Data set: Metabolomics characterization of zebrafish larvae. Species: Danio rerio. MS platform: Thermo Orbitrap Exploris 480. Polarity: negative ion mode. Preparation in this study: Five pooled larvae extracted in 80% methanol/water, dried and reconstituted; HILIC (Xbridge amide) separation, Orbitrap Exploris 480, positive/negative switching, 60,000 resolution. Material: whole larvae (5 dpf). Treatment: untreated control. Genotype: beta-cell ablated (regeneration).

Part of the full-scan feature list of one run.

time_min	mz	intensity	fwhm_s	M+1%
9.63	75.009	2.4e5	5	-
9.63	134.047	1.0e5	9	-
9.64	119.035	2.1e5	4	-
9.66	92.012	6.0e4	13	-
9.67	85.004	3.5e5	3	-
9.69	194.947	5.0e4	23	-
9.71	119.035	2.7e5	9	-
9.73	98.025	1.8e5	8	-
9.76	83.025	2.2e5	9	-
9.76	120.032	2.0e5	11	-
9.76	109.041	5.1e4	12	-
9.76	72.993	5.0e4	11	-
9.77	126.965	3.2e5	9	-
9.77	112.052	1.5e5	52	-
9.77	115.040	9.1e4	31	-
9.77	102.020	8.5e4	55	-
9.77	111.020	6.1e4	8	-
9.78	98.025	1.6e5	5	4
9.81	94.981	6.3e4	13	-
9.85	96.970	4.7e5	28	-
9.85	124.002	3.3e5	19	-
9.85	126.965	3.0e5	27	-
9.86	121.030	2.2e5	3	-
9.86	120.032	1.7e5	3	7
9.86	103.015	1.6e5	11	-
9.87	119.035	2.3e5	5	-
9.92	93.009	1.6e5	5	-
9.92	103.015	1.3e5	6	-
9.94	85.004	5.0e5	25	-
9.94	83.025	2.4e5	3	-
9.94	75.009	2.1e5	5	-
9.94	120.032	1.9e5	7	-
9.94	116.929	1.6e5	16	-
9.94	101.024	1.1e5	17	-
9.94	88.004	1.1e5	81	-
9.94	133.014	9.3e4	12	-
9.94	109.041	5.9e4	35	-
10.03	83.025	2.0e5	5	-
10.03	75.009	1.7e5	3	-
10.04	120.032	1.6e5	4	-
10.07	96.970	3.6e5	3	-
10.08	112.986	1.5e5	9	-
10.09	96.970	4.0e5	3	-
10.09	119.035	2.6e5	16	-
10.09	116.929	1.7e5	11	-
10.09	106.041	9.5e4	3	-
10.13	120.032	1.5e5	5	6
10.16	75.009	2.2e5	5	-
10.17	98.025	1.5e5	8	-
10.22	85.004	4.3e5	4	-
10.25	96.970	3.9e5	8	-
10.26	116.929	1.9e5	5	-
10.30	112.986	1.9e5	12	-
10.30	83.025	1.7e5	5	-
10.35	85.004	5.3e5	11	-
10.35	96.970	4.3e5	10	-
10.35	119.035	2.8e5	19	-
10.35	75.009	2.7e5	14	-
10.35	120.032	2.1e5	10	-
10.35	89.024	1.2e5	41	-
10.35	202.091	7.0e4	53	-
10.35	117.019	6.1e4	19	-
10.36	112.986	1.6e5	8	-
10.39	83.025	1.7e5	10	-
10.44	93.009	1.7e5	14	-
10.46	120.032	1.8e5	6	-
10.48	103.015	1.6e5	18	-
10.49	98.025	1.9e5	7	-
10.49	92.011	6.7e4	6	-
10.57	116.929	4.3e5	17	-
10.57	121.030	2.7e5	4	-
10.58	236.953	3.6e5	94	-
10.58	174.947	1.6e5	42	-
10.58	112.052	1.4e5	47	-
10.58	158.989	8.1e4	18	-
10.59	116.929	4.1e5	4	-
10.59	156.005	5.2e4	54	-
10.59	139.975	5.0e4	6	-
10.60	112.986	3.6e5	4	-
10.60	179.038	3.3e5	60	-
10.60	314.930	7.3e4	22	20
10.60	221.031	7.0e4	32	-
10.60	85.030	6.2e4	65	-
10.61	124.002	3.2e5	5	-
10.61	94.981	2.5e5	4	-
10.61	131.083	2.1e5	16	-
10.61	142.975	1.8e5	31	-
10.61	99.006	1.2e5	71	-
10.61	134.047	1.2e5	105	-
10.61	241.086	6.2e4	9	-
10.62	133.014	5.1e5	38	-
10.62	191.020	3.5e5	46	-
10.62	152.109	2.7e5	8	-
10.62	265.075	2.1e5	42	-
10.62	166.984	2.1e5	58	-
10.62	227.101	1.6e5	14	12
10.62	227.005	1.3e5	67	-
10.62	119.017	1.1e5	43	-
10.62	243.062	1.1e5	36	-
10.62	235.116	1.1e5	9	-
